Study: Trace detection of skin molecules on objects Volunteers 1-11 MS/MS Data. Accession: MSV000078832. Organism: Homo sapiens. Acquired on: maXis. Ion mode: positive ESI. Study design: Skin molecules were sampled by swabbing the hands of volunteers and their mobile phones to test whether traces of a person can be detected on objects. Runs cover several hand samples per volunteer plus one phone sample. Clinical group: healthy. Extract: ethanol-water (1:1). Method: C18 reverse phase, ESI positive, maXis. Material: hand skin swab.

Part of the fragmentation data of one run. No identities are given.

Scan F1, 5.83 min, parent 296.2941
296.2959 (Intensität 100), 294.2038 (Intensität 10), 280.2867 (Intensität 8), 277.2184 (Intensität 7), 270.7136 (Intensität 7), 262.0597 (Intensität 6),
261.1782 (Intensität 8), 259.7082 (Intensität 8), 257.2397 (Intensität 8), 254.2848 (Intensität 10), 244.8467 (Intensität 5), 241.0770 (Intensität 4),
239.2492 (Intensität 9), 237.1558 (Intensität 9), 224.1118 (Intensität 4), 209.1524 (Intensität 9), 174.1233 (Intensität 7), 172.0666 (Intensität 7),
164.1097 (Intensität 8), 158.0693 (Intensität 2), 141.9894 (Intensität 6), 127.1460 (Intensität 3), 121.0995 (Intensität 4), 107.0891 (Intensität 8)

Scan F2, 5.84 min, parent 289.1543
289.1530 (Intensität 100), 280.1268 (Intensität 27), 267.2364 (Intensität 15), 253.1823 (Intensität 12), 251.8770 (Intensität 11), 251.0994 (Intensität 18),
250.1407 (Intensität 19), 248.2413 (Intensität 17), 240.1021 (Intensität 10), 239.9450 (Intensität 9), 236.8190 (Intensität 6), 234.0967 (Intensität 16),
233.1391 (Intensität 19), 233.0884 (Intensität 40), 219.1729 (Intensität 17), 212.9722 (Intensität 15), 197.1485 (Intensität 16), 187.1308 (Intensität 20),
179.0710 (Intensität 21), 177.0248 (Intensität 15), 176.9666 (Intensität 16), 163.1404 (Intensität 14), 145.0870 (Intensität 18), 76.0449 (Intensität 23)

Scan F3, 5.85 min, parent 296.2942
296.2936 (Intensität 100), 294.1972 (Intensität 9), 288.2913 (Intensität 5), 277.2153 (Intensität 4), 277.1888 (Intensität 8), 275.1792 (Intensität 7),
257.1537 (Intensität 10), 239.2402 (Intensität 5), 228.1675 (Intensität 7), 189.8889 (Intensität 5), 183.1529 (Intensität 6), 179.1803 (Intensität 4),
174.8933 (Intensität 6), 125.0557 (Intensität 5)

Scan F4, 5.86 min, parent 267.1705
253.9552 (Intensität 17), 251.1958 (Intensität 9), 251.1359 (Intensität 14), 249.1416 (Intensität 10), 241.8405 (Intensität 8), 233.2183 (Intensität 9),
227.1352 (Intensität 5), 221.1533 (Intensität 18), 217.0377 (Intensität 19), 211.1113 (Intensität 15), 207.1698 (Intensität 8), 196.8388 (Intensität 12),
181.1210 (Intensität 14), 173.0622 (Intensität 14), 161.0086 (Intensität 15), 155.1028 (Intensität 18), 155.0475 (Intensität 22), 141.0903 (Intensität 7),
139.1504 (Intensität 14), 98.9843 (Intensität 100)

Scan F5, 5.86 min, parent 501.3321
501.3315 (Intensität 100), 498.3560 (Intensität 17), 498.3111 (Intensität 18), 487.2515 (Intensität 23), 481.2118 (Intensität 28), 459.3161 (Intensität 19),
442.7465 (Intensität 16), 422.2407 (Intensität 28), 405.1703 (Intensität 19), 403.2669 (Intensität 17), 401.7267 (Intensität 16), 385.7169 (Intensität 19),
369.1722 (Intensität 16), 363.2538 (Intensität 19), 357.2592 (Intensität 18), 351.1281 (Intensität 17), 327.1738 (Intensität 17), 301.7708 (Intensität 20),
297.9479 (Intensität 16), 297.3066 (Intensität 34), 296.2936 (Intensität 51), 247.1615 (Intensität 17), 237.1483 (Intensität 19), 236.9324 (Intensität 17),
236.1512 (Intensität 17), 222.2223 (Intensität 19), 217.0963 (Intensität 23), 215.1169 (Intensität 18), 208.0467 (Intensität 16), 207.0495 (Intensität 16),
206.0449 (Intensität 46), 188.0435 (Intensität 20), 170.1182 (Intensität 17), 147.1258 (Intensität 16), 124.0856 (Intensität 19), 89.0603 (Intensität 20)

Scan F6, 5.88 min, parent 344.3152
344.3184 (Intensität 85), 342.3786 (Intensität 39), 342.3481 (Intensität 98), 328.2684 (Intensität 22), 327.1919 (Intensität 18), 314.7391 (Intensität 26),
310.9469 (Intensität 11), 310.3265 (Intensität 14), 308.2104 (Intensität 29), 306.3069 (Intensität 14), 301.0561 (Intensität 26), 298.2948 (Intensität 19),
297.3372 (Intensität 24), 297.3001 (Intensität 31), 296.3434 (Intensität 26), 296.3127 (Intensität 18), 282.2816 (Intensität 15), 282.1447 (Intensität 16),
271.1689 (Intensität 17), 270.9298 (Intensität 15), 269.2462 (Intensität 25), 241.1575 (Intensität 21), 240.2380 (Intensität 24), 239.1910 (Intensität 19),
215.1695 (Intensität 28), 210.1750 (Intensität 20), 167.9926 (Intensität 14), 163.0263 (Intensität 23), 154.0075 (Intensität 15), 134.1036 (Intensität 19),
116.1072 (Intensität 100), 98.0945 (Intensität 26)

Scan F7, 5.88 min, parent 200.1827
200.1827 (Intensität 100), 182.9834 (Intensität 21), 182.1530 (Intensität 20), 177.0965 (Intensität 23), 160.9657 (Intensität 21), 158.9709 (Intensität 29),
158.0069 (Intensität 34), 156.1375 (Intensität 25), 129.0912 (Intensität 27), 116.9768 (Intensität 25), 115.9530 (Intensität 34), 85.0064 (Intensität 29)

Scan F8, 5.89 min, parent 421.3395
421.3363 (Intensität 100), 419.2755 (Intensität 9), 415.2078 (Intensität 8), 413.6854 (Intensität 8), 410.2299 (Intensität 8), 401.2960 (Intensität 12),
396.1728 (Intensität 11), 390.2334 (Intensität 11), 381.0124 (Intensität 12), 376.2445 (Intensität 8), 369.1452 (Intensität 8), 364.3433 (Intensität 8),
363.3300 (Intensität 35), 363.2384 (Intensität 9), 362.1816 (Intensität 11), 353.2292 (Intensität 8), 338.2635 (Intensität 9), 337.1853 (Intensität 11),
333.1872 (Intensität 11), 321.3003 (Intensität 11), 318.2748 (Intensität 15), 311.2027 (Intensität 10), 311.1711 (Intensität 9), 309.8989 (Intensität 9),
309.1955 (Intensität 10), 297.3232 (Intensität 9), 297.2947 (Intensität 12), 296.2955 (Intensität 15), 271.9454 (Intensität 8), 269.1190 (Intensität 10),
249.1917 (Intensität 10), 205.0139 (Intensität 9), 184.0987 (Intensität 7), 178.9432 (Intensität 12), 126.0507 (Intensität 20), 118.0590 (Intensität 10)

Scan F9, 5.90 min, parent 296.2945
296.2969 (Intensität 100), 294.1950 (Intensität 12), 293.9582 (Intensität 8), 290.0328 (Intensität 12), 289.1123 (Intensität 11), 280.2767 (Intensität 7),
280.2300 (Intensität 11), 279.2321 (Intensität 8), 279.2022 (Intensität 9), 276.9171 (Intensität 8), 272.1455 (Intensität 13), 261.2136 (Intensität 7),
257.1025 (Intensität 8), 254.2784 (Intensität 10), 250.0464 (Intensität 12), 158.9683 (Intensität 13), 139.0025 (Intensität 11), 96.0896 (Intensität 16)

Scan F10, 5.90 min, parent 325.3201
323.3249 (Intensität 63), 323.2498 (Intensität 75), 323.2176 (Intensität 67), 319.1400 (Intensität 30), 310.3051 (Intensität 48), 308.1857 (Intensität 56),
307.3134 (Intensität 56), 303.2927 (Intensität 51), 303.1576 (Intensität 65), 298.9510 (Intensität 35), 296.2884 (Intensität 44), 283.2680 (Intensität 14),
283.1140 (Intensität 67), 282.7628 (Intensität 16), 282.2714 (Intensität 48), 281.2931 (Intensität 52), 280.7030 (Intensität 38), 279.2321 (Intensität 56),
271.1391 (Intensität 78), 267.1714 (Intensität 27), 251.0443 (Intensität 97), 249.2576 (Intensität 60), 235.1721 (Intensität 33), 233.0541 (Intensität 49),
228.1073 (Intensität 56), 186.0305 (Intensität 100), 175.2195 (Intensität 41), 126.0942 (Intensität 70), 125.0066 (Intensität 75), 119.0899 (Intensität 71),
107.0829 (Intensität 54), 95.0824 (Intensität 46)

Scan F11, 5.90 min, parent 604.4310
602.3767 (Intensität 24), 601.3649 (Intensität 21), 600.0603 (Intensität 21), 573.3396 (Intensität 26), 571.7025 (Intensität 24), 525.3463 (Intensität 22),
519.3280 (Intensität 25), 517.2904 (Intensität 21), 505.7974 (Intensität 39), 485.2687 (Intensität 22), 448.2790 (Intensität 20), 441.7298 (Intensität 24),
441.1782 (Intensität 24), 417.2245 (Intensität 29), 413.3012 (Intensität 29), 409.2557 (Intensität 26), 383.1467 (Intensität 21), 379.2171 (Intensität 25),
363.2384 (Intensität 21), 363.1702 (Intensität 23), 339.2680 (Intensität 35), 338.3023 (Intensität 21), 338.2625 (Intensität 100), 336.2729 (Intensität 20),
325.1593 (Intensität 28), 316.2968 (Intensität 28), 309.0312 (Intensität 20), 293.1642 (Intensität 23), 291.1924 (Intensität 23), 285.2296 (Intensität 31),
281.1731 (Intensität 20), 261.1396 (Intensität 22), 239.0862 (Intensität 21), 211.0898 (Intensität 26), 208.1326 (Intensität 20), 206.0490 (Intensität 27)

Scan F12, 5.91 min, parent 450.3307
445.1473 (Intensität 18), 438.2005 (Intensität 18), 433.3719 (Intensität 25), 432.3291 (Intensität 18), 430.1982 (Intensität 15), 429.2304 (Intensität 16),
429.1754 (Intensität 19), 423.1768 (Intensität 16), 423.1236 (Intensität 24), 417.3342 (Intensität 17), 414.6528 (Intensität 19), 410.1856 (Intensität 24),
405.1680 (Intensität 16), 403.1964 (Intensität 26), 389.1655 (Intensität 22), 371.1602 (Intensität 20), 370.1738 (Intensität 15), 369.1375 (Intensität 38),
351.1278 (Intensität 19), 339.2729 (Intensität 17), 338.2643 (Intensität 100), 330.9510 (Intensität 25), 313.2762 (Intensität 14), 305.1625 (Intensität 33),
278.0237 (Intensität 28), 268.2648 (Intensität 27), 268.1508 (Intensität 27), 257.1950 (Intensität 24), 255.9748 (Intensität 22), 240.9628 (Intensität 23),
240.1021 (Intensität 25), 193.0343 (Intensität 15), 157.0781 (Intensität 17), 155.0036 (Intensität 18), 121.0382 (Intensität 26), 86.0603 (Intensität 19)
